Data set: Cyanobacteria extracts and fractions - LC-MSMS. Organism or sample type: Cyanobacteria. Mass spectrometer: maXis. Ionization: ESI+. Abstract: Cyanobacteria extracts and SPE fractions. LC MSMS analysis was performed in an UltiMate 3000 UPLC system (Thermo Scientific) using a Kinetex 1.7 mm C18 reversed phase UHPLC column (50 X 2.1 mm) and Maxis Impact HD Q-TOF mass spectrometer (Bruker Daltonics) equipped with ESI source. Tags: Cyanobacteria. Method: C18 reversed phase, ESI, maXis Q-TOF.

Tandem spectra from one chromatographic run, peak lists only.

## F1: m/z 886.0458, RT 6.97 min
• 96.9960	58
• 101.0279	43
• 157.0251	100
• 161.0566	31
• 185.0224	81
• 199.0416	26
• 223.1503	25
• 249.0808	74
• 249.1693	19
• 613.4081	17

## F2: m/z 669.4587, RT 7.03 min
• 97.0324	29
• 123.0515	27
• 129.0271	63
• 129.0641	26
• 147.0910	26
• 183.1169	32
• 223.1517	100
• 245.1729	23
• 251.1121	23
• 263.1863	39

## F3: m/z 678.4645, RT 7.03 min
• 123.0522	30
• 129.0270	53
• 147.0918	26
• 155.0819	23
• 183.1167	45
• 193.0650	22
• 223.1515	100
• 251.1122	26
• 263.1859	49
• 267.2173	24

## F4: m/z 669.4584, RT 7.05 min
• 97.0325	28
• 123.0519	31
• 129.0274	57
• 147.0912	27
• 183.1161	38
• 193.0655	24
• 223.1514	100
• 245.1745	23
• 251.1121	24
• 263.1853	46

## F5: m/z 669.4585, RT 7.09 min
• 97.0329	28
• 123.0516	33
• 129.0271	60
• 129.0634	28
• 147.0918	24
• 183.1167	24
• 193.0653	24
• 223.1522	100
• 251.1128	24
• 263.1851	36

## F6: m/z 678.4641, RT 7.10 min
• 97.0325	24
• 123.0522	28
• 129.0272	58
• 147.0919	23
• 149.1074	21
• 183.1161	48
• 223.1517	100
• 251.1127	26
• 263.1858	49
• 267.2174	21

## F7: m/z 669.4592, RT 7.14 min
• 125.0667	28
• 129.0274	56
• 129.0634	28
• 159.0906	27
• 183.1167	32
• 193.0661	40
• 195.1163	30
• 223.1512	100
• 251.1120	33
• 263.1857	36

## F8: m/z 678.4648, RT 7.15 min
• 129.0276	54
• 147.0917	24
• 149.1082	30
• 161.1087	31
• 183.1159	29
• 193.0650	32
• 223.1517	100
• 245.1734	25
• 251.1129	27
• 263.1863	62

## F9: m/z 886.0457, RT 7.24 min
• 96.9962	49
• 101.0281	20
• 157.0250	100
• 183.1170	17
• 185.0231	69
• 199.0401	17
• 223.1517	21
• 249.0808	64
• 249.1694	19
• 631.4201	17

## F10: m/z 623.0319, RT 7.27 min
• 393.9635	15
• 413.9708	10
• 415.9658	13
• 455.9832	16
• 475.9883	18
• 477.9844	35
• 540.0042	87
• 541.0080	11
• 558.0151	29
• 623.0319	100

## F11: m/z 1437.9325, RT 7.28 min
• 495.3275	1
• 709.4520	1
• 1153.6993	1
• 1437.9310	100

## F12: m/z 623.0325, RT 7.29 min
• 393.9630	16
• 413.9710	10
• 415.9646	12
• 455.9822	15
• 475.9896	15
• 477.9854	30
• 540.0031	70
• 541.0087	9
• 558.0156	25
• 623.0314	100

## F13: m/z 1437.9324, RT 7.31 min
• 495.3265	1
• 709.4502	1
• 751.4678	1
• 1153.6965	1
• 1437.9324	100

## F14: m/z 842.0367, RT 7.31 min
• 101.0282	85
• 155.0819	47
• 183.1166	70
• 223.1512	100
• 249.1686	85
• 563.3708	51
• 595.4003	38
• 613.4080	58
• 631.4208	73
• 681.4587	52

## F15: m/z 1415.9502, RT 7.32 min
• 129.0269	53
• 223.1511	100
• 263.1856	99
• 267.2173	48
• 307.2147	30
• 373.2646	32
• 405.2922	35
• 569.3816	45
• 587.3931	38
• 619.4200	57

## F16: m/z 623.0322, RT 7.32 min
• 393.9626	14
• 413.9707	12
• 415.9667	11
• 455.9824	14
• 475.9900	16
• 477.9853	31
• 540.0037	80
• 541.0086	8
• 558.0157	27
• 623.0316	100

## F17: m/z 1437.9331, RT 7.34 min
• 495.3240	1
• 709.4507	1
• 751.4625	1
• 1153.6952	1
• 1437.9333	100

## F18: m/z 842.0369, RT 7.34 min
• 101.0281	96
• 155.0827	48
• 183.1161	82
• 223.1515	100
• 249.1691	93
• 563.3734	47
• 581.3819	42
• 613.4089	62
• 631.4201	72
• 681.4579	53

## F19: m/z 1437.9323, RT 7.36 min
• 495.3264	1
• 709.4557	1
• 751.4670	1
• 1153.7041	1
• 1377.9158	1
• 1378.9015	1
• 1434.9052	1
• 1435.9058	1
• 1437.9332	100

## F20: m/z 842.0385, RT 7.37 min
• 101.0287	100
• 161.0577	36
• 183.1168	77
• 223.1505	94
• 249.1686	65
• 359.2520	34
• 563.3689	37
• 613.4117	44
• 631.4210	73
• 681.4564	37

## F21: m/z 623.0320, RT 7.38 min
• 393.9629	17
• 413.9709	10
• 415.9654	12
• 455.9826	14
• 475.9883	15
• 477.9850	29
• 540.0043	78
• 541.0068	8
• 558.0146	24
• 623.0316	100

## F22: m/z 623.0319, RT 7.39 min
• 331.9438	9
• 393.9632	17
• 413.9701	12
• 415.9659	11
• 455.9829	15
• 475.9900	16
• 477.9849	33
• 540.0037	84
• 558.0146	29
• 623.0316	100

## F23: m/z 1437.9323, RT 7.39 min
• 223.1512	1
• 751.4745	1
• 752.4672	1
• 793.5085	1
• 1377.8948	2
• 1378.9208	1
• 1379.8993	1
• 1434.9315	1
• 1435.9111	4
• 1437.9316	100

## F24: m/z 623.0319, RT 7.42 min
• 393.9628	20
• 413.9696	11
• 415.9663	12
• 455.9828	15
• 475.9897	18
• 477.9844	32
• 540.0040	84
• 541.0058	8
• 558.0134	27
• 623.0327	100

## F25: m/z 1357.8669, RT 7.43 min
• 223.1490	20
• 263.1843	14
• 267.2199	11
• 405.2578	9
• 405.2930	9
• 555.3622	8
• 587.3908	7
• 601.4167	9
• 651.4636	8
• 1357.8690	100

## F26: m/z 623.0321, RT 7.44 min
• 393.9627	18
• 413.9709	12
• 415.9657	11
• 455.9821	14
• 475.9890	18
• 477.9847	29
• 540.0048	75
• 541.0062	9
• 558.0140	25
• 623.0320	100

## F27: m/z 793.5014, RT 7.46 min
• 96.9943	4
• 157.0286	4
• 184.0531	4
• 194.9827	57
• 198.9552	47
• 437.2064	5
• 515.2682	4
• 603.5319	15
• 604.5419	6
• 793.4984	100

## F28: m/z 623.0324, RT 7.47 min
• 393.9626	19
• 413.9708	11
• 415.9657	12
• 455.9832	17
• 475.9903	18
• 477.9854	33
• 540.0042	91
• 541.0059	10
• 558.0143	31
• 623.0323	100

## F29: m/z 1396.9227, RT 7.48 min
• 104.0765	2
• 135.0950	2
• 211.0775	2
• 226.9319	3
• 622.0240	5
• 709.4673	3
• 1392.9094	4
• 1393.8999	7
• 1394.9093	5
• 1396.9219	100

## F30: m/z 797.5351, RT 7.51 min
• 194.9822	100
• 198.9537	24
• 313.2674	5
• 603.5343	7
• 604.5369	7
• 625.5175	8
• 793.5080	7
• 794.5060	37
• 795.5142	12
• 797.5352	29

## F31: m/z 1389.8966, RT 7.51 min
• 127.0798	2
• 216.9064	2
• 223.1532	3
• 263.1871	2
• 265.2052	2
• 307.2129	2
• 446.2243	2
• 677.4609	3
• 709.4664	3
• 1389.8916	100

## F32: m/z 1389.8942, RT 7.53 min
• 226.9289	1
• 263.1864	2
• 282.1734	1
• 289.2038	1
• 403.2407	1
• 587.3870	1
• 689.8500	1
• 709.4557	1
• 794.5033	1
• 1389.8921	100

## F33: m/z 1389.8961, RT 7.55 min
• 107.0566	1
• 187.1250	1
• 223.1541	1
• 249.1729	1
• 263.1882	1
• 628.4240	1
• 646.4312	1
• 703.4323	1
• 709.4507	1
• 1389.8933	100

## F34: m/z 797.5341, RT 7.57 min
• 184.0549	5
• 194.9821	100
• 195.9880	5
• 198.9541	13
• 603.5286	12
• 604.5345	9
• 625.5149	5
• 794.5037	15
• 795.5089	6
• 797.5336	22

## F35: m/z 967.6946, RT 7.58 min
• 194.9825	2
• 201.1391	1
• 203.0663	2
• 239.0776	3
• 299.0467	1
• 360.0227	1
• 515.2389	1
• 797.5390	2
• 965.5946	1
• 967.6978	100

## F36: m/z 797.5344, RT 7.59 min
• 194.9829	100
• 198.9529	18
• 603.5336	14
• 604.5338	7
• 625.5137	8
• 626.5191	5
• 793.5074	5
• 794.5054	22
• 795.5061	9
• 797.5281	32

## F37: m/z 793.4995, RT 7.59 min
• 184.0522	9
• 194.9822	99
• 198.9543	43
• 216.9692	14
• 511.2327	8
• 577.5145	7
• 603.5388	16
• 604.5400	9
• 625.5137	8
• 793.4985	100

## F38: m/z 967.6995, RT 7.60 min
• 268.0396	1
• 299.0547	2
• 711.4905	1
• 793.5045	2
• 794.5081	2
• 797.5350	1
• 930.4594	1
• 965.5034	1
• 965.6284	1
• 967.6976	100

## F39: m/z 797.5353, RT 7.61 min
• 157.0243	9
• 194.9822	100
• 198.9546	11
• 603.5343	15
• 604.5346	8
• 625.5150	7
• 626.5191	7
• 793.5044	7
• 794.5015	24
• 797.5353	25

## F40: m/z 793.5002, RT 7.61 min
• 157.0243	18
• 185.0248	13
• 194.9823	94
• 198.9534	63
• 216.9668	9
• 511.2358	13
• 603.5391	19
• 604.5350	10
• 625.5208	17
• 793.4979	100

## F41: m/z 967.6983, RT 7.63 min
• 284.8063	2
• 355.0564	3
• 719.3665	2
• 767.4739	2
• 794.4904	2
• 967.6978	100

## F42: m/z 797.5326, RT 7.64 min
• 185.0258	5
• 194.9825	100
• 195.9850	4
• 198.9514	11
• 603.5396	16
• 625.5150	7
• 793.4931	7
• 794.5031	34
• 795.5046	10
• 797.5414	16

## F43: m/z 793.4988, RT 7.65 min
• 194.9827	68
• 198.9539	45
• 199.9581	4
• 216.9664	14
• 247.2271	5
• 603.5338	16
• 604.5449	5
• 625.5162	9
• 719.4653	5
• 793.5031	100

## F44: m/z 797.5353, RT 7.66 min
• 176.9688	5
• 194.9825	100
• 198.9539	12
• 603.5368	17
• 625.5151	6
• 794.5115	21
• 795.5117	11
• 797.5321	28

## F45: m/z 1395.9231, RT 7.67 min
• 359.2582	3
• 644.0154	3
• 771.5259	5
• 1391.9119	5
• 1393.8933	6
• 1395.9236	100

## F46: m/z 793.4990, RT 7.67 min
• 176.9704	3
• 194.9821	69
• 198.9545	52
• 216.9684	9
• 512.2481	3
• 603.5344	17
• 625.5139	5
• 626.5217	4
• 653.3777	5
• 793.5000	100

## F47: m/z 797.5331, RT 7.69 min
• 194.9831	100
• 195.9828	5
• 198.9555	16
• 603.5385	22
• 604.5343	6
• 605.5322	4
• 793.5015	7
• 794.4948	21
• 795.5082	10
• 797.5346	27

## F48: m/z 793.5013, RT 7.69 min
• 184.0510	4
• 194.9828	85
• 198.9530	54
• 216.9650	5
• 511.2373	6
• 603.5398	25
• 604.5333	10
• 625.5109	9
• 651.3630	4
• 793.4999	100

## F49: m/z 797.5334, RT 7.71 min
• 194.9824	100
• 195.9879	4
• 198.9535	8
• 551.5052	5
• 603.5338	13
• 625.5119	6
• 793.5029	4
• 794.5067	24
• 795.5020	8
• 797.5306	17

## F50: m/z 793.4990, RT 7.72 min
• 184.0517	10
• 184.8690	5
• 194.9821	82
• 198.9535	56
• 327.2118	5
• 603.5381	27
• 604.5319	8
• 625.5206	9
• 653.3834	6
• 793.4989	100

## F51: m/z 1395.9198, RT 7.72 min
• 198.9533	7
• 622.0216	6
• 793.5092	5
• 1393.9240	10
• 1395.9268	100

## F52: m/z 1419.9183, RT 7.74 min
• 140.0396	3
• 263.1156	2
• 457.3148	2
• 794.5193	2
• 1417.8516	2
• 1417.9249	2
• 1419.9191	100

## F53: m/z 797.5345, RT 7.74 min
• 194.9823	100
• 198.9549	10
• 603.5318	16
• 604.5379	6
• 625.5223	7
• 794.5021	26
• 795.5059	9
• 797.5323	19

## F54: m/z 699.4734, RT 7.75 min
• 175.1221	4
• 177.1003	4
• 184.8685	4
• 200.9322	4
• 223.1457	6
• 226.9325	7
• 309.1662	4
• 627.4207	3
• 679.4999	4
• 699.4781	100

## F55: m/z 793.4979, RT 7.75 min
• 184.0524	11
• 194.9818	100
• 198.9539	44
• 489.2565	5
• 515.2783	7
• 577.5272	6
• 603.5323	24
• 604.5312	13
• 625.5182	11
• 793.5007	88

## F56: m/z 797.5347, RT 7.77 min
• 194.9820	100
• 198.9544	12
• 603.5347	17
• 604.5343	5
• 625.5160	9
• 626.5192	5
• 793.4994	6
• 794.5088	17
• 795.5071	10
• 797.5302	19

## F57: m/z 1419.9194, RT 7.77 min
• 226.9297	5
• 669.4755	5
• 877.4739	4
• 1417.9308	7
• 1419.9142	100

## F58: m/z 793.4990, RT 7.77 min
• 97.0702	5
• 157.0229	5
• 194.9819	92
• 198.9539	52
• 216.9646	6
• 537.2516	7
• 603.5302	28
• 604.5397	9
• 625.5181	8
• 793.5001	100

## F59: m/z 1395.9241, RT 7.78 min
• 181.0988	2
• 1391.9120	2
• 1393.8831	6
• 1395.9240	100

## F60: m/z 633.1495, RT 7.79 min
• 141.0311	3
• 144.0507	3
• 184.8654	5
• 286.9932	3
• 329.2351	3
• 346.7781	4
• 356.0598	5
• 357.0556	3
• 550.4336	3
• 633.1499	100
